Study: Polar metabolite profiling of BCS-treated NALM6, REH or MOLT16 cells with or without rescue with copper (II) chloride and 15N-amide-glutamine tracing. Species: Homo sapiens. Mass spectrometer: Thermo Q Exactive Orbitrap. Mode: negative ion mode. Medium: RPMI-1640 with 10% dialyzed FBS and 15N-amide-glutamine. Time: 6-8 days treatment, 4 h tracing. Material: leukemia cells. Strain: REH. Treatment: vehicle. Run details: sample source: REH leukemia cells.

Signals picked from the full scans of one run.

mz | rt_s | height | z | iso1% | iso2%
228.997 | 632 | 1.6e6 | 1 | 7 | 5
205.000 | 632 | 2.6e5 | - | - | -
232.047 | 632 | 2.0e5 | - | - | -
266.999 | 632 | 2.0e5 | - | - | -
244.971 | 632 | 2.0e5 | - | - | -
162.042 | 632 | 1.7e5 | - | - | -
185.113 | 632 | 1.6e5 | - | - | -
480.984 | 632 | 1.6e5 | - | - | -
262.057 | 632 | 1.5e5 | - | - | -
437.020 | 633 | 2.1e6 | 1 | 14 | -
459.001 | 633 | 5.3e5 | 1 | 16 | -
438.983 | 633 | 3.7e5 | 1 | 14 | -
325.078 | 633 | 2.4e5 | - | - | -
534.971 | 633 | 2.1e5 | - | - | -
147.079 | 633 | 2.1e5 | - | - | -
115.078 | 633 | 2.0e5 | - | - | -
503.017 | 633 | 1.9e5 | - | - | -
122.027 | 633 | 1.8e5 | - | - | -
232.015 | 633 | 1.7e5 | - | - | -
115.042 | 633 | 1.5e5 | - | - | -
233.156 | 633 | 1.5e5 | - | - | -
453.994 | 635 | 5.8e5 | - | - | -
602.989 | 635 | 5.5e5 | 1 | 23 | -
382.064 | 635 | 5.2e5 | - | - | -
165.030 | 635 | 4.9e5 | - | - | -
294.084 | 635 | 4.6e5 | - | - | -
366.068 | 635 | 3.8e5 | 1 | 18 | -
163.019 | 635 | 3.1e5 | - | - | -
456.994 | 635 | 2.9e5 | 1 | 22 | 36
229.013 | 635 | 2.9e5 | - | - | -
338.074 | 635 | 2.5e5 | - | - | -
407.084 | 635 | 1.9e5 | - | - | -
260.042 | 635 | 1.7e5 | - | - | -
378.038 | 635 | 1.6e5 | - | - | -
364.054 | 635 | 1.5e5 | - | - | -
154.982 | 636 | 2.9e5 | - | - | -
207.027 | 636 | 2.7e5 | - | - | -
200.975 | 636 | 1.7e5 | - | - | -
99.020 | 636 | 1.5e5 | - | - | -
201.005 | 638 | 1.1e6 | - | - | -
110.993 | 638 | 3.1e5 | - | - | -
310.989 | 638 | 3.0e5 | - | - | -
467.046 | 638 | 2.0e5 | 1 | 11 | -
185.008 | 638 | 1.5e5 | - | - | -
335.074 | 638 | 1.5e5 | - | - | -
303.056 | 639 | 3.1e5 | - | - | -
96.978 | 639 | 3.0e5 | - | - | -
333.060 | 640 | 7.0e5 | 1 | 14 | -
323.063 | 641 | 6.9e5 | 1 | 13 | -
166.056 | 641 | 2.0e5 | - | - | -
114.021 | 641 | 1.9e5 | - | - | -
217.036 | 641 | 1.8e5 | - | - | -
293.052 | 642 | 2.0e5 | - | - | -
302.053 | 642 | 2.4e6 | - | - | -
259.023 | 642 | 7.1e5 | 1 | 9 | -
407.007 | 642 | 1.9e5 | - | - | -
113.026 | 642 | 1.9e5 | - | - | -
578.961 | 644 | 1.5e6 | - | - | -
221.061 | 644 | 7.1e5 | - | - | -
385.027 | 644 | 2.2e5 | - | - | -
185.988 | 644 | 1.9e5 | - | - | -
361.023 | 645 | 1.5e6 | - | - | -
138.988 | 645 | 9.5e5 | - | - | -
382.063 | 645 | 7.8e5 | - | - | -
393.049 | 645 | 6.8e5 | - | - | -
397.964 | 645 | 6.4e5 | - | - | -
602.988 | 645 | 5.6e5 | - | - | -
229.987 | 645 | 5.1e5 | - | - | -
335.044 | 645 | 4.9e5 | - | - | -
350.976 | 645 | 4.4e5 | - | - | -
308.982 | 645 | 4.2e5 | - | - | -
360.027 | 645 | 3.9e5 | - | - | -
586.994 | 645 | 3.6e5 | - | - | -
155.002 | 645 | 3.5e5 | - | - | -
338.074 | 645 | 3.3e5 | - | - | -
363.069 | 645 | 3.0e5 | - | - | -
365.054 | 645 | 2.9e5 | - | - | -
175.034 | 645 | 2.9e5 | - | - | -
394.939 | 645 | 2.8e5 | - | - | -
601.071 | 645 | 2.7e5 | - | - | -
364.054 | 645 | 2.6e5 | - | - | -
309.047 | 645 | 2.3e5 | - | - | -
292.068 | 645 | 2.2e5 | - | - | -
275.014 | 645 | 2.0e5 | - | - | -
394.987 | 645 | 1.8e5 | - | - | -
374.043 | 645 | 1.8e5 | - | - | -
98.967 | 645 | 1.8e5 | - | - | -
274.058 | 645 | 1.7e5 | - | - | -
351.057 | 645 | 1.6e5 | - | - | -
146.060 | 645 | 1.6e5 | - | - | -
572.978 | 645 | 1.6e5 | - | - | -
579.964 | 646 | 3.2e5 | - | - | -
580.956 | 646 | 2.1e5 | - | - | -
321.028 | 646 | 1.9e5 | - | - | -
376.022 | 647 | 1.0e6 | - | - | -
348.027 | 647 | 6.5e5 | - | - | -
106.024 | 647 | 5.2e5 | - | - | -
161.047 | 647 | 4.1e5 | - | - | -
387.043 | 647 | 3.1e5 | - | - | -
172.959 | 647 | 2.7e5 | - | - | -
334.031 | 647 | 2.0e5 | - | - | -
332.032 | 648 | 4.3e5 | - | - | -
349.023 | 648 | 2.1e6 | 1 | 11 | 2
363.002 | 648 | 2.1e6 | 1 | 14 | 4
351.039 | 648 | 2.1e6 | 1 | 11 | -
394.032 | 648 | 9.8e5 | - | - | -
369.032 | 648 | 6.5e5 | 1 | 12 | -
362.006 | 648 | 5.6e5 | - | - | -
350.042 | 648 | 5.4e5 | - | - | -
407.009 | 648 | 3.1e5 | - | - | -
379.966 | 648 | 3.0e5 | 1 | 9 | -
335.976 | 648 | 2.7e5 | - | - | -
305.033 | 648 | 2.2e5 | - | - | -
159.012 | 648 | 1.9e5 | - | - | -
203.002 | 648 | 1.8e5 | - | - | -
156.014 | 648 | 1.8e5 | - | - | -
410.988 | 648 | 1.7e5 | - | - | -
247.028 | 648 | 1.6e5 | - | - | -
275.022 | 649 | 7.3e5 | 1 | 10 | -
317.033 | 649 | 3.7e5 | 1 | 13 | -
274.026 | 649 | 1.5e5 | - | - | -
319.012 | 650 | 2.2e6 | 1 | 13 | 3
333.028 | 650 | 1.8e6 | - | - | -
318.016 | 650 | 6.0e5 | - | - | -
198.987 | 650 | 4.1e5 | - | - | -
78.959 | 650 | 2.1e5 | - | - | -
350.074 | 650 | 2.1e5 | 1 | 30 | -
199.992 | 650 | 1.9e5 | - | - | -
192.053 | 651 | 9.6e5 | - | - | -
391.015 | 651 | 1.9e5 | - | - | -
359.007 | 653 | 3.8e5 | 1 | 17 | -
236.042 | 653 | 2.5e5 | - | - | -
168.992 | 653 | 2.2e5 | - | - | -
315.018 | 653 | 2.0e5 | - | - | -
373.023 | 653 | 1.7e5 | - | - | -
351.022 | 653 | 1.7e5 | - | - | -
193.036 | 653 | 1.5e5 | - | - | -
307.031 | 654 | 2.8e5 | - | - | -
96.970 | 654 | 1.5e6 | - | - | -
465.090 | 654 | 7.0e5 | 1 | 25 | -
174.014 | 654 | 4.3e5 | - | - | -
381.032 | 654 | 2.3e5 | 1 | 26 | -
138.988 | 656 | 7.8e5 | - | - | -
307.990 | 656 | 7.3e5 | - | - | -
229.987 | 656 | 5.8e5 | - | - | -
602.989 | 656 | 5.5e5 | 1 | 34 | -
308.982 | 656 | 5.2e5 | 1 | 9 | -
276.988 | 656 | 4.3e5 | - | - | -
394.993 | 656 | 3.4e5 | - | - | -
568.983 | 656 | 2.6e5 | - | - | -
394.944 | 656 | 2.3e5 | - | - | -
350.976 | 656 | 2.1e5 | - | - | -
572.978 | 656 | 2.0e5 | - | - | -
356.063 | 656 | 1.9e5 | - | - | -
586.994 | 656 | 1.8e5 | - | - | -
134.047 | 656 | 1.7e5 | - | - | -
306.084 | 657 | 1.7e5 | - | - | -
136.035 | 657 | 1.3e6 | - | - | -
170.995 | 657 | 9.1e5 | - | - | -
321.047 | 657 | 5.2e5 | 1 | 20 | -
201.053 | 657 | 2.1e5 | - | - | -
289.034 | 658 | 9.5e5 | 1 | 10 | -
389.018 | 658 | 8.2e5 | 1 | 13 | -
392.017 | 659 | 1.5e6 | - | - | -
118.016 | 659 | 3.4e5 | - | - | -
396.971 | 659 | 3.0e5 | - | - | -
497.057 | 659 | 2.5e5 | 1 | 17 | -
388.022 | 659 | 2.5e5 | - | - | -
146.011 | 659 | 2.2e5 | - | - | -
206.032 | 659 | 2.1e5 | - | - | -
149.011 | 659 | 2.0e5 | - | - | -
237.026 | 659 | 1.9e5 | - | - | -
452.051 | 659 | 1.6e5 | - | - | -
198.006 | 659 | 1.6e5 | - | - | -
409.033 | 659 | 1.5e5 | - | - | -
172.027 | 659 | 1.5e5 | - | - | -
427.043 | 660 | 1.5e5 | - | - | -
100.041 | 660 | 7.0e5 | - | - | -
310.989 | 660 | 3.5e5 | - | - | -
109.042 | 660 | 2.2e5 | - | - | -
134.990 | 662 | 6.4e5 | - | - | -
440.999 | 663 | 2.2e5 | - | - | -
135.026 | 663 | 2.2e6 | - | - | -
164.058 | 663 | 8.9e5 | - | - | -
155.002 | 663 | 4.2e5 | - | - | -
367.988 | 663 | 2.9e5 | - | - | -
233.012 | 663 | 1.9e5 | - | - | -
188.021 | 663 | 1.8e5 | - | - | -
393.906 | 663 | 1.8e5 | - | - | -
535.039 | 663 | 1.7e5 | - | - | -
518.472 | 663 | 1.6e5 | - | - | -
307.049 | 664 | 1.3e6 | - | - | -
135.039 | 664 | 7.7e5 | - | - | -
207.005 | 664 | 4.8e5 | - | - | -
208.047 | 664 | 4.2e5 | - | - | -
424.056 | 664 | 3.6e5 | - | - | -
282.021 | 664 | 3.4e5 | - | - | -
547.964 | 664 | 3.4e5 | 1 | 21 | -
423.062 | 664 | 3.4e5 | - | - | -
273.026 | 664 | 3.0e5 | - | - | -
423.248 | 664 | 1.8e5 | - | - | -
115.078 | 664 | 1.6e5 | - | - | -
117.021 | 666 | 1.8e6 | - | - | -
392.904 | 666 | 9.3e5 | - | - | -
72.993 | 666 | 9.3e5 | - | - | -
457.997 | 666 | 7.9e5 | - | - | -
78.959 | 666 | 7.9e5 | - | - | -
438.983 | 666 | 7.7e5 | 1 | 12 | -
534.972 | 666 | 6.9e5 | - | - | -
647.006 | 666 | 6.4e5 | 1 | 25 | -
265.471 | 666 | 6.2e5 | 2 | 22 | -
217.036 | 666 | 2.9e5 | - | - | -
116.037 | 666 | 2.7e5 | - | - | -
744.085 | 666 | 2.7e5 | - | - | -
517.971 | 666 | 2.5e5 | - | - | -
423.259 | 666 | 2.2e5 | - | - | -
283.021 | 666 | 1.9e5 | - | - | -
416.041 | 667 | 6.8e5 | - | - | -
531.951 | 667 | 6.8e5 | - | - | -
422.792 | 667 | 3.2e5 | - | - | -
306.052 | 667 | 3.2e5 | - | - | -
545.970 | 667 | 2.8e5 | - | - | -
426.022 | 667 | 1.9e6 | - | - | -
136.042 | 667 | 8.0e5 | - | - | -
367.487 | 667 | 6.6e5 | - | - | -
368.484 | 667 | 5.0e5 | 2 | 38 | -
105.759 | 667 | 2.8e5 | - | - | -
86.025 | 667 | 2.8e5 | - | - | -
289.116 | 667 | 2.7e5 | - | - | -
141.021 | 667 | 2.2e5 | - | - | -
394.902 | 667 | 1.9e5 | - | - | -
587.981 | 667 | 1.8e5 | - | - | -
168.985 | 667 | 1.6e5 | - | - | -
101.004 | 667 | 1.5e5 | - | - | -
437.007 | 667 | 1.5e5 | - | - | -
565.049 | 669 | 2.3e6 | - | - | -
282.519 | 669 | 7.4e5 | - | - | -
308.052 | 669 | 1.6e5 | - | - | -
735.981 | 669 | 2.4e6 | 1 | 38 | 89
145.016 | 669 | 2.4e6 | - | - | -
428.017 | 669 | 1.7e6 | 1 | 13 | -
279.053 | 669 | 1.3e6 | 1 | 10 | -
134.049 | 669 | 1.0e6 | - | - | -
423.047 | 669 | 8.4e5 | - | - | -
509.988 | 669 | 4.4e5 | - | - | -
378.038 | 669 | 4.0e5 | - | - | -
158.927 | 669 | 3.6e5 | - | - | -
423.257 | 669 | 2.8e5 | - | - | -
332.063 | 669 | 2.8e5 | - | - | -
452.994 | 669 | 2.7e5 | - | - | -
423.070 | 669 | 2.6e5 | - | - | -
535.973 | 669 | 2.2e5 | - | - | -
86.001 | 669 | 2.1e5 | - | - | -
260.861 | 669 | 2.0e5 | - | - | -
228.985 | 669 | 1.9e5 | - | - | -
516.975 | 669 | 1.9e5 | - | - | -
101.005 | 669 | 1.8e5 | - | - | -
227.203 | 669 | 1.8e5 | - | - | -
185.113 | 669 | 1.6e5 | - | - | -
233.155 | 669 | 1.6e5 | - | - | -
106.024 | 669 | 1.6e5 | - | - | -
589.975 | 669 | 1.6e5 | - | - | -
518.969 | 669 | 1.6e5 | - | - | -
209.020 | 670 | 1.5e6 | - | - | -
88.988 | 670 | 1.5e6 | - | - | -
157.013 | 670 | 7.5e5 | - | - | -
207.006 | 670 | 5.6e5 | - | - | -
350.042 | 670 | 5.5e5 | - | - | -
417.042 | 670 | 2.8e5 | - | - | -
278.057 | 670 | 2.6e5 | - | - | -
352.042 | 670 | 2.5e5 | - | - | -
244.962 | 670 | 1.9e5 | - | - | -
281.464 | 670 | 1.5e5 | - | - | -
422.994 | 671 | 9.7e5 | - | - | -
135.027 | 672 | 2.3e6 | - | - | -
379.033 | 672 | 1.5e6 | - | - | -
98.025 | 672 | 3.5e5 | - | - | -
89.007 | 672 | 3.4e5 | - | - | -
303.036 | 672 | 2.7e5 | - | - | -
422.796 | 672 | 2.6e5 | - | - | -
190.037 | 672 | 1.8e5 | - | - | -
281.052 | 672 | 1.5e5 | - | - | -
427.025 | 673 | 2.4e5 | - | - | -
257.982 | 673 | 1.4e6 | 1 | 11 | 9
135.073 | 673 | 8.7e5 | - | - | -
319.044 | 673 | 4.7e5 | - | - | -
307.068 | 673 | 1.7e5 | - | - | -
380.065 | 675 | 4.7e5 | - | - | -
403.993 | 675 | 3.5e5 | - | - | -
176.021 | 675 | 2.4e5 | - | - | -
266.052 | 675 | 1.5e5 | - | - | -
437.019 | 676 | 2.4e6 | - | - | -
104.036 | 676 | 2.3e5 | - | - | -
338.074 | 676 | 1.7e5 | - | - | -
379.068 | 676 | 1.5e5 | - | - | -
380.037 | 678 | 1.9e5 | - | - | -
185.113 | 678 | 1.9e5 | - | - | -
439.023 | 678 | 1.9e5 | - | - | -
76.012 | 678 | 1.7e5 | - | - | -
423.249 | 678 | 1.7e5 | - | - | -
349.056 | 678 | 1.5e5 | - | - | -
368.009 | 679 | 4.5e5 | - | - | -
99.009 | 679 | 7.4e5 | - | - | -
363.038 | 679 | 6.2e5 | 1 | 16 | -
449.035 | 679 | 2.9e5 | - | - | -
177.005 | 679 | 1.9e5 | - | - | -
267.036 | 679 | 1.7e5 | - | - | -
241.013 | 680 | 1.3e6 | - | - | -
259.023 | 681 | 3.7e5 | - | - | -
357.971 | 681 | 3.6e5 | - | - | -
112.990 | 681 | 2.9e5 | - | - | -
233.156 | 681 | 1.9e5 | - | - | -
87.009 | 682 | 1.3e6 | - | - | -
317.016 | 682 | 2.9e5 | - | - | -
234.063 | 682 | 1.5e5 | - | - | -
390.037 | 682 | 1.5e5 | - | - | -
261.949 | 684 | 8.7e5 | 1 | 9 | -
309.047 | 684 | 2.3e5 | - | - | -
132.032 | 684 | 2.1e5 | - | - | -
176.034 | 684 | 1.5e5 | - | - | -
372.004 | 685 | 3.5e5 | 1 | 15 | -
580.027 | 685 | 2.2e5 | 1 | 22 | -
114.021 | 685 | 1.5e5 | - | - | -
128.001 | 687 | 2.2e6 | - | - | -
341.073 | 687 | 6.6e5 | 1 | 16 | -
438.023 | 687 | 3.6e5 | - | - | -
201.053 | 687 | 2.6e5 | - | - | -
667.025 | 687 | 2.6e5 | - | - | -
438.996 | 688 | 1.9e5 | - | - | -
99.009 | 688 | 6.9e5 | - | - | -
459.002 | 688 | 5.5e5 | - | - | -
362.042 | 688 | 2.1e5 | - | - | -
93.035 | 688 | 1.5e5 | - | - | -
362.998 | 689 | 4.0e5 | - | - | -
127.005 | 689 | 8.2e5 | - | - | -
135.026 | 689 | 8.0e5 | - | - | -
154.977 | 689 | 4.7e5 | - | - | -
112.990 | 689 | 2.3e5 | - | - | -
129.004 | 689 | 1.7e5 | - | - | -
213.021 | 689 | 1.6e5 | - | - | -
303.084 | 691 | 9.5e5 | 1 | 16 | -
184.987 | 691 | 4.9e5 | - | - | -
285.073 | 691 | 4.3e5 | 1 | 14 | -
143.109 | 691 | 2.5e5 | - | - | -
232.028 | 691 | 2.4e5 | - | - | -
158.011 | 691 | 2.0e5 | - | - | -
206.032 | 692 | 8.2e5 | - | - | -
135.073 | 692 | 3.3e5 | - | - | -
135.040 | 692 | 2.1e5 | - | - | -
451.074 | 692 | 2.0e5 | - | - | -
421.043 | 694 | 1.2e6 | - | - | -
334.011 | 694 | 1.7e6 | - | - | -
72.993 | 694 | 4.3e5 | - | - | -
134.048 | 694 | 3.4e5 | - | - | -
239.005 | 694 | 3.3e5 | - | - | -
246.991 | 694 | 2.6e5 | - | - | -
245.031 | 694 | 1.7e5 | - | - | -
214.018 | 695 | 5.6e5 | - | - | -
334.023 | 695 | 5.0e5 | 1 | 17 | -
88.004 | 695 | 4.2e5 | - | - | -
405.032 | 695 | 3.7e5 | - | - | -
643.119 | 695 | 2.9e5 | 1 | 33 | -
316.012 | 695 | 2.7e5 | - | - | -
319.012 | 695 | 2.3e5 | - | - | -
421.056 | 695 | 2.2e5 | - | - | -
396.097 | 695 | 2.0e5 | 1 | 10 | -
261.967 | 695 | 1.7e5 | - | - | -
388.967 | 695 | 1.5e5 | - | - | -
403.045 | 697 | 1.8e5 | - | - | -
149.011 | 697 | 8.7e5 | - | - | -
336.011 | 697 | 7.6e5 | 1 | 29 | -
403.032 | 697 | 7.0e5 | - | - | -
263.022 | 697 | 4.9e5 | - | - | -
134.991 | 697 | 3.3e5 | - | - | -
365.018 | 697 | 3.1e5 | 1 | 13 | 13
235.047 | 697 | 2.7e5 | - | - | -
350.054 | 697 | 2.0e5 | - | - | -
368.977 | 697 | 1.8e5 | - | - | -
188.021 | 698 | 9.2e5 | - | - | -
293.050 | 698 | 2.8e5 | - | - | -
146.019 | 698 | 2.6e5 | - | - | -
144.032 | 698 | 2.3e5 | - | - | -
332.044 | 698 | 1.8e5 | - | - | -
297.047 | 698 | 1.5e5 | - | - | -
259.023 | 700 | 2.2e5 | - | - | -
393.097 | 700 | 1.7e5 | 1 | 26 | -
335.044 | 700 | 7.4e5 | 1 | 15 | -
488.052 | 700 | 2.2e5 | - | - | -
166.056 | 700 | 2.0e5 | - | - | -
197.997 | 700 | 1.6e5 | - | - | -
126.021 | 701 | 2.3e5 | - | - | -
135.073 | 701 | 2.3e5 | - | - | -
179.021 | 701 | 1.8e5 | - | - | -
359.074 | 701 | 1.6e5 | - | - | -
334.048 | 701 | 1.5e5 | - | - | -
333.047 | 703 | 1.8e5 | - | - | -
450.090 | 703 | 1.8e5 | - | - | -
265.057 | 703 | 2.4e5 | - | - | -
99.009 | 704 | 6.7e5 | - | - | -
337.023 | 704 | 6.6e5 | 1 | 8 | -
